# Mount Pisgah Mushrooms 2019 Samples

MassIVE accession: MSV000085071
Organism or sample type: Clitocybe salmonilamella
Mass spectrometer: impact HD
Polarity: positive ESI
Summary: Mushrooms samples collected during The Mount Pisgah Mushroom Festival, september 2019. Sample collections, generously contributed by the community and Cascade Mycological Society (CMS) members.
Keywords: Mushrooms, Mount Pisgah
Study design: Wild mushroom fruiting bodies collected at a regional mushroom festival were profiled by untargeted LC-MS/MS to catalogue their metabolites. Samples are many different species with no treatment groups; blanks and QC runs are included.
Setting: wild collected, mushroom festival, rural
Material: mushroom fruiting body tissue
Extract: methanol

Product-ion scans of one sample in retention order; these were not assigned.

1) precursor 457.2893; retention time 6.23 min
107.0569	122
135.0897	127
149.1085	538
163.1245	121
191.0849	121
219.1934	185
245.1364	171
315.2201	999
316.2215	187
382.3018	161

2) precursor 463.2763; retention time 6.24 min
355.2147	342
356.2179	82
373.2257	13
463.2766	999

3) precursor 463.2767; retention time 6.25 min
355.2146	346
356.2186	84
357.2204	11
373.2268	12
463.2768	999

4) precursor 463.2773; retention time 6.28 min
131.0194	19
151.0491	11
318.2365	13
355.2143	356
356.2183	97
357.2217	16
373.2271	15
447.2781	17
461.2969	15
463.2767	999

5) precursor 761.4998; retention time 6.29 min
184.0521	999
185.0550	54
337.2629	38
491.3688	333
492.3727	116
545.4165	68
613.4839	83
614.4852	43
758.5740	71
759.5750	40

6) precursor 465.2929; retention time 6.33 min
131.0206	18
355.2133	9
357.2304	188
358.2334	42
359.2386	7
375.2427	7
463.2796	20
463.3137	24
465.2924	999

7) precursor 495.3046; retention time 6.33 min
355.2148	236
356.2178	58
357.2229	8
373.2284	13
463.2795	10
493.3246	49
493.3828	13
495.3040	999

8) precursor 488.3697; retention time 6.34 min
125.1058	66
133.0754	87
149.1092	120
191.0863	97
219.1917	77
315.2200	402
316.2241	68
317.2350	999
318.2390	230
355.1782	61

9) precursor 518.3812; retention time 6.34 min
107.0568	58
147.0934	58
149.1086	279
163.1244	59
191.0866	201
219.1926	128
245.1371	109
315.2201	999
316.2227	265
317.2261	69

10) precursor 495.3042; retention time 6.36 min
355.2144	262
356.2192	62
359.2096	11
463.2755	13
493.3240	11
495.3040	999

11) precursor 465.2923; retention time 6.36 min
105.0382	13
131.0193	17
139.0864	15
355.2143	24
357.2309	334
358.2341	68
375.2450	18
429.2658	11
463.2800	112
465.2928	999

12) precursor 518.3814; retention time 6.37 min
81.0375	69
95.0555	61
113.0671	108
149.1080	315
163.1250	62
191.0872	170
219.1914	161
245.1373	152
315.2199	999
316.2224	206

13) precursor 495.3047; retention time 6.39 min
317.2346	30
355.2146	538
356.2196	129
357.2262	44
493.3236	33
495.3033	999

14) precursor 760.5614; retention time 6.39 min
184.0524	999
185.0560	64
491.3671	114
575.5038	58
599.5029	125
600.5051	66
611.4639	47
661.5009	192
662.5066	70
758.5697	60

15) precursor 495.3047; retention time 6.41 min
317.2368	30
341.2002	52
355.2141	586
356.2174	149
357.2303	88
358.2345	20
373.2262	26
493.3286	36
495.3036	999

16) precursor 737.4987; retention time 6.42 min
239.2203	87
277.2025	97
313.2621	109
467.3683	999
468.3712	317
521.4170	422
522.4207	170
589.4811	317
590.4844	134
599.5031	287

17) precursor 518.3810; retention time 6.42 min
81.0371	351
109.0368	220
113.0679	837
141.0652	379
149.1096	273
184.0522	224
315.2210	927
316.2242	302
317.2370	999
318.2423	296

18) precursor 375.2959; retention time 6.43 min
157.0779	274
195.0968	256
209.1132	310
223.1302	345
235.1305	573
236.1358	174
249.1473	679
250.1540	600
251.1616	556
375.2954	999

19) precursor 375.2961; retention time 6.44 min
157.0774	391
195.0970	389
209.1125	361
221.1142	232
223.1300	267
235.1316	702
249.1467	766
250.1557	695
251.1619	515
375.2947	999

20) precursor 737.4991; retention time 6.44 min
313.2633	177
467.3679	999
468.3714	365
507.4024	164
521.4173	840
522.4199	308
589.4813	426
590.4837	222
599.5021	537
600.5065	148

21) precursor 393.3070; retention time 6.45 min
157.0781	366
195.0970	344
209.1133	394
223.1296	205
235.1322	374
249.1472	532
250.1542	692
251.1605	594
375.2979	999
376.2969	239

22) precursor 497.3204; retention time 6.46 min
109.0734	12
337.2647	13
355.2194	19
357.2307	137
358.2360	33
359.2128	12
375.2439	11
401.2141	11
495.3366	63
497.3195	999

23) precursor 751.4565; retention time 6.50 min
467.3672	63
613.4881	43
617.4582	37
635.4662	97
636.4675	51
653.4764	999
654.4794	381
655.4878	133
733.4436	35
751.4548	383

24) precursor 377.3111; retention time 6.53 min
149.1082	112
157.0773	999
158.0810	106
159.0939	527
235.1311	112
249.1470	281
250.1534	209
251.1621	128
375.2950	573
377.3104	445

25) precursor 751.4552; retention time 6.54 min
184.0513	66
613.4835	92
613.5156	98
635.4632	163
636.4709	79
651.4601	81
653.4747	999
654.4793	493
655.4871	179
751.4536	418

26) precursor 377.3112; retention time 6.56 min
149.1073	103
157.0775	999
158.0816	118
159.0935	565
160.0976	83
171.0938	103
250.1568	81
251.1616	82
375.2959	120
377.3113	714

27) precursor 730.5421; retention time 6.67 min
184.0526	999
185.0556	61
293.1980	59
573.4863	134
574.4902	67
595.4747	57
617.4531	107
629.4764	66
715.4304	48
730.5353	77

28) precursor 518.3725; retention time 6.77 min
249.0502	38
305.1182	217
306.1236	52
361.1836	999
362.1860	248
363.1904	32
417.2481	530
418.2493	167
473.3123	242
474.3171	87

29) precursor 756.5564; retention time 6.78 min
95.0553	37
184.0520	568
239.2206	57
263.2214	55
313.2639	47
337.2634	46
350.2586	48
575.5016	999
576.5060	272
599.5038	51

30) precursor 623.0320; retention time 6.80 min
331.9424	81
393.9624	188
455.9839	154
475.9910	192
477.9845	340
540.0034	875
541.0027	105
558.0148	263
621.4022	81
623.0313	999

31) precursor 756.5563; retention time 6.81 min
184.0519	587
185.0552	38
239.2206	50
263.2226	56
313.2614	57
337.2615	47
350.2584	46
575.5021	999
576.5055	276
599.5021	53

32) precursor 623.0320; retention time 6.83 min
393.9618	122
413.9683	103
415.9657	100
455.9836	153
475.9881	188
477.9846	320
540.0024	963
541.0059	115
558.0157	258
623.0312	999

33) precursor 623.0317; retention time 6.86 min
393.9616	120
413.9706	78
415.9656	110
455.9811	82
475.9888	186
477.9833	240
540.0037	748
541.0051	100
558.0148	277
623.0322	999

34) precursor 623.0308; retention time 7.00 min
393.9636	156
413.9718	103
415.9683	82
455.9800	88
457.9809	97
475.9865	153
477.9864	278
540.0050	781
558.0131	296
623.0316	999

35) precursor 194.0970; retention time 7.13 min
77.0050	39
79.0222	86
103.0238	215
105.0147	50
105.0401	999
107.0219	65
134.0690	107
135.0192	55
136.0598	51
151.0623	42

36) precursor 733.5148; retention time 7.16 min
163.9848	77
184.0540	62
239.2211	70
575.5015	999
576.5063	387
577.5106	87
597.4843	124
619.4704	59
635.4640	138
636.4682	87

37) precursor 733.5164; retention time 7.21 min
154.9870	61
163.9858	89
239.2194	63
263.2227	62
313.2637	50
575.5028	999
576.5065	424
577.5100	70
597.4865	119
635.4673	75

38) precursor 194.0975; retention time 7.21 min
77.0070	40
79.0204	95
95.0172	65
103.0241	363
105.0158	64
105.0404	999
106.0448	110
107.0212	46
135.0197	94
163.0620	40

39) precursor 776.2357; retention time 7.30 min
184.0518	999
223.0450	162
299.0496	243
355.0603	600
356.0614	174
359.0190	205
371.0924	146
429.0820	103
704.6201	314
705.6219	232

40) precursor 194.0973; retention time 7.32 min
77.0036	34
79.0212	143
86.0662	47
103.0230	167
105.0405	999
106.0423	76
108.0176	34
134.0707	52
135.0177	75

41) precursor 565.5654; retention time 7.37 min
281.2799	172
282.2658	999
283.2692	201
299.2914	270
309.3143	214
310.2977	974
311.3011	260
327.3245	179
563.4796	83
565.5593	107

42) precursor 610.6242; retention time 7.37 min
281.2799	319
282.2651	985
283.2685	225
299.2925	605
309.3158	372
310.2999	999
311.3012	253
327.3265	486
565.5656	472
566.5671	264

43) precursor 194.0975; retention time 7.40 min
79.0222	141
82.0333	47
103.0248	307
105.0166	74
105.0402	999
106.0437	115
107.0220	45
134.0700	51
135.0237	41
152.1187	40

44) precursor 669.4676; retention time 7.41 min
115.0841	68
173.1317	129
261.2062	141
313.2594	128
317.2354	66
573.4866	545
574.4887	178
575.5013	664
576.5004	149
669.4661	999

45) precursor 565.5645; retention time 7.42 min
281.2811	116
282.2652	894
283.2681	232
299.2940	237
300.2940	49
309.3126	175
310.2991	999
311.3015	229
327.3246	290
565.5687	99

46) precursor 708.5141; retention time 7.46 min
495.2627	657
496.2650	259
551.3265	999
552.3312	339
595.4702	341
607.3923	673
608.3954	449
663.4537	596
664.4562	350
693.4461	200

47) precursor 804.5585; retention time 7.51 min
86.0656	208
132.0761	356
146.9570	737
575.5029	300
599.5014	355
621.4826	999
622.4893	441
745.4812	817
746.4814	370
804.5543	973

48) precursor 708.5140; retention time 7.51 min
495.2627	732
496.2662	291
551.3262	999
552.3290	355
595.4687	529
607.3908	991
608.3939	457
611.4645	336
663.4542	768
664.4556	420

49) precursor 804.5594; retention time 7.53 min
86.0641	188
132.0757	311
146.9572	758
575.5005	200
599.5032	326
621.4855	999
622.4897	421
745.4843	638
746.4848	263
804.5566	803

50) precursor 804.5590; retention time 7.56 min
132.0755	377
146.9566	926
575.5007	247
599.4998	292
621.4837	898
622.4865	293
717.4463	165
745.4825	750
746.4834	394
804.5564	999

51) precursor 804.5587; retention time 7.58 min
86.0646	299
132.0753	354
146.9565	999
575.5037	184
599.4996	332
621.4859	847
622.4870	368
745.4860	634
746.4905	284
804.5536	924

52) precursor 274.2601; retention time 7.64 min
88.0443	118
106.0559	177
179.0601	67
191.0658	50
205.0828	66
212.2199	56
230.1228	83
254.2298	61
256.2494	109
274.2588	999

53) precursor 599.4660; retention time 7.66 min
81.0378	38
105.0414	65
312.1675	49
317.1965	570
318.2006	86
365.0962	55
411.2244	41
499.3748	48
597.3311	38
599.4640	999

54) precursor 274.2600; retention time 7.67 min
88.0445	146
91.0216	85
106.0585	49
135.0858	38
189.0933	40
191.0647	60
254.2349	60
256.2473	264
274.2599	999

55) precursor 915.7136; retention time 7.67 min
317.1964	82
318.1994	39
599.5051	34
635.4698	93
636.4633	41
637.4872	39
717.4478	39
911.7173	29
912.7369	36
915.7119	999

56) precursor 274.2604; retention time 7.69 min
88.0430	106
105.0401	64
106.0588	82
117.0431	79
191.0646	135
230.1204	77
233.1201	58
254.2310	103
256.2484	155
274.2597	999

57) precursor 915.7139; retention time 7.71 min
317.1975	203
601.5082	25
614.4888	25
621.4797	44
635.4676	127
636.4708	36
637.4891	34
912.7275	25
913.7047	43
915.7115	999

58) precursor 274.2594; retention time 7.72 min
70.0311	60
88.0446	92
105.0416	57
106.0564	120
148.0620	56
230.1205	52
230.2333	110
233.1140	50
256.2484	149
274.2604	999

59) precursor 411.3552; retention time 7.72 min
105.0398	65
109.0704	59
121.0375	999
122.0411	149
147.0573	179
148.0620	64
161.0724	145
173.0750	92
409.2171	93
409.2506	58

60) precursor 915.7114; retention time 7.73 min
317.1987	135
318.2012	43
599.5049	32
613.4825	30
635.4647	124
636.4641	37
637.4741	53
912.7319	43
913.7311	22
915.7109	999

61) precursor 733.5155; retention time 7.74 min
105.0416	44
154.9882	48
239.2204	88
263.2229	56
575.5009	999
576.5043	443
577.5121	129
597.4815	105
637.4907	53
731.4319	65

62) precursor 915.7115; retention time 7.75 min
317.1964	150
318.2033	34
635.4658	133
636.4660	59
637.4781	34
911.7285	30
912.7352	28
913.6441	25
913.7460	45
915.7112	999

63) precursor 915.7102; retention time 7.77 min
317.1975	140
318.1993	50
319.2094	30
635.4678	111
636.4666	53
637.4813	39
911.7371	31
912.7207	25
913.7076	31
915.7101	999

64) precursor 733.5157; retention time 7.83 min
95.0552	67
154.9860	58
239.2205	95
263.2198	59
575.5023	999
576.5074	460
577.5075	140
597.4836	64
637.4786	61
731.5726	61

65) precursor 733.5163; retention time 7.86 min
109.0706	48
154.9866	54
263.2202	51
575.5024	999
576.5042	347
577.5109	115
637.4928	52
731.4276	54
731.5709	64
731.6234	50

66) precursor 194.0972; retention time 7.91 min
94.0352	42
95.0220	63
103.0249	230
104.0298	54
105.0160	62
105.0407	999
106.0415	115

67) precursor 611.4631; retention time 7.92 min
282.2656	92
283.2477	84
310.2911	83
331.2134	563
332.2172	144
335.1722	101
608.4209	131
609.3444	57
609.4767	51
611.4644	999

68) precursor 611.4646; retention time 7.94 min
282.2664	54
310.3001	101
329.1989	42
331.2145	635
332.2162	171
335.1729	52
608.4196	164
609.3469	84
609.4212	82
611.4634	999

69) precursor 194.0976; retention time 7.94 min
77.0045	71
79.0220	72
103.0246	147
105.0413	999
106.0408	137
124.0615	40
135.0195	44
136.0499	37
136.0715	38
194.0976	41

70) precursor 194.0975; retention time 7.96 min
77.0059	78
79.0217	179
95.0208	30
103.0247	161
105.0153	59
105.0402	999
106.0456	57
134.0701	47

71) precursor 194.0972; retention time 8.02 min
77.0062	61
79.0225	106
103.0244	289
105.0172	54
105.0402	999
106.0464	52
107.0221	31
135.0176	49

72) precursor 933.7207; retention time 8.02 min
319.2136	66
333.1941	47
613.4774	42
637.4800	69
638.4864	40
653.4662	53
930.2256	42
931.2412	59
931.7047	290
933.7236	999

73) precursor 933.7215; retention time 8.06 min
319.2125	32
637.4835	59
638.4860	30
653.4799	42
804.5590	31
930.2391	95
930.7314	33
931.2274	114
931.6978	164
933.7197	999

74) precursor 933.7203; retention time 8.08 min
197.0582	23
319.2124	43
335.2121	25
637.4872	69
638.4905	35
873.6995	24
930.2367	100
931.2298	156
931.7063	188
933.7236	999

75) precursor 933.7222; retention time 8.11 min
319.2117	49
613.4742	28
637.4781	54
638.4786	25
653.4788	61
930.2322	251
930.7056	21
931.2332	268
931.7034	115
933.7230	999

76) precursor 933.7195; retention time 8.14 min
319.2130	44
637.4805	76
638.4788	30
653.4785	48
717.4533	23
930.2292	68
930.7321	23
931.2289	68
931.7051	111
933.7192	999

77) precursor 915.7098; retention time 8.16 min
277.2017	16
317.1971	169
318.2001	26
613.4807	14
635.4654	141
636.4707	49
637.4724	24
912.7193	12
913.7244	21
915.7118	999

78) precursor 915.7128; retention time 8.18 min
277.2033	18
317.1968	197
318.1981	43
635.4616	123
636.4666	53
637.4807	14
739.4327	19
912.7338	22
913.7257	14
915.7116	999

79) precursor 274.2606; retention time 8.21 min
70.0284	53
88.0438	184
102.0617	53
106.0592	93
155.0577	68
230.1225	66
230.2286	58
254.2333	50
256.2475	288
274.2602	999

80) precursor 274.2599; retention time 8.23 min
88.0441	68
91.0237	27
102.0611	49
179.0690	27
212.2186	28
230.1255	30
233.1159	26
254.2352	85
256.2493	193
274.2592	999

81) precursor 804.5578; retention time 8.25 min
146.9569	798
300.2775	150
621.4872	590
622.4862	271
717.4391	202
745.4824	532
746.4802	310
747.4919	159
801.5980	205
804.5568	999

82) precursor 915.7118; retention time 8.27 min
277.2051	15
317.1961	185
318.2046	26
597.4803	12
635.4644	104
636.4608	22
637.4812	17
912.7408	12
913.7388	20
915.7115	999

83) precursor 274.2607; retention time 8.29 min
70.0296	46
88.0441	50
102.0629	43
105.0405	39
106.0564	85
212.2196	31
254.2344	59
256.2470	168
272.1289	40
274.2597	999

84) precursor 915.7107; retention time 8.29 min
317.1986	150
318.2029	29
614.4957	20
635.4630	124
636.4727	39
637.4811	26
911.7115	18
912.7228	21
913.7127	18
915.7130	999

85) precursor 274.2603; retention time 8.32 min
88.0455	34
106.0570	81
162.0266	33
191.0624	44
205.0819	37
230.1256	36
254.2322	56
256.2483	156
257.2462	49
274.2595	999

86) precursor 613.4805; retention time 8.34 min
282.2661	47
283.2452	77
310.2981	60
311.2985	45
327.3278	60
331.2145	628
332.2189	158
611.3686	47
611.5445	48
613.4786	999

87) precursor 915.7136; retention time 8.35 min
317.1969	186
318.1981	29
635.4692	146
636.4702	46
637.4863	35
638.4742	21
717.4550	24
912.7434	25
913.7316	30
915.7095	999

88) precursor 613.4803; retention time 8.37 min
282.2639	74
283.2482	36
310.2995	67
331.2136	555
332.2184	132
565.5724	28
569.4741	31
610.5228	37
611.5387	29
613.4796	999

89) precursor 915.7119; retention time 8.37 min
317.1998	122
318.1999	32
599.4976	21
635.4656	128
636.4702	61
637.4825	30
911.7186	19
912.7368	13
913.7512	29
915.7142	999

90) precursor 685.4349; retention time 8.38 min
176.0432	21
282.2671	18
575.4982	56
682.5095	19
682.5887	18
683.3723	22
683.4130	23
683.4702	22
683.5319	26
685.4344	999

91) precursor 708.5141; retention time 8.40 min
439.1966	204
495.2599	697
496.2655	239
551.3273	964
552.3284	311
607.3892	999
608.3945	459
609.3947	114
663.4545	719
664.4569	360

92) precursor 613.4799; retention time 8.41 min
269.1211	220
281.2801	262
282.2670	551
283.2476	498
310.3044	292
331.2098	656
332.2159	227
333.2325	290
611.5024	334
613.4796	999

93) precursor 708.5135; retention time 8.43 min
439.1998	110
495.2628	753
496.2666	276
551.3278	999
552.3299	384
607.3899	941
608.3954	448
609.3985	117
663.4556	705
664.4568	412

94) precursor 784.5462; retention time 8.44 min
105.0405	385
122.0691	498
124.0596	228
184.0521	999
495.2652	115
551.3282	173
607.3898	211
608.3931	105
663.4557	165
664.4565	116

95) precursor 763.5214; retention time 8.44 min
101.0409	999
102.0440	121
102.0972	63
104.0767	55
495.2664	46
575.5043	106
576.5071	62
607.3915	41
760.4851	82
761.4917	66

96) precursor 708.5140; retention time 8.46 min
439.1992	142
495.2621	741
496.2647	238
551.3269	999
552.3301	384
607.3895	884
608.3937	472
609.3967	94
663.4546	805
664.4581	454

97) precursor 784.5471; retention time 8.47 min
105.0404	552
122.0690	757
124.0598	401
184.0522	999
495.2618	136
551.3256	221
607.3907	256
608.3931	154
663.4563	225
664.4576	160

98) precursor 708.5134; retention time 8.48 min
439.1962	148
495.2621	845
496.2654	302
551.3265	999
552.3293	365
553.3330	87
607.3912	933
608.3943	383
663.4554	688
664.4583	397

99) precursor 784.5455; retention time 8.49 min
105.0404	793
122.0692	999
124.0603	513
184.0521	966
495.2631	260
551.3252	360
607.3911	406
608.3925	231
663.4541	392
664.4594	270

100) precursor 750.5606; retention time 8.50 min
88.0804	519
495.2619	492
496.2648	185
551.3263	804
552.3287	341
607.3910	999
608.3937	403
663.4537	942
664.4559	424
750.5637	149
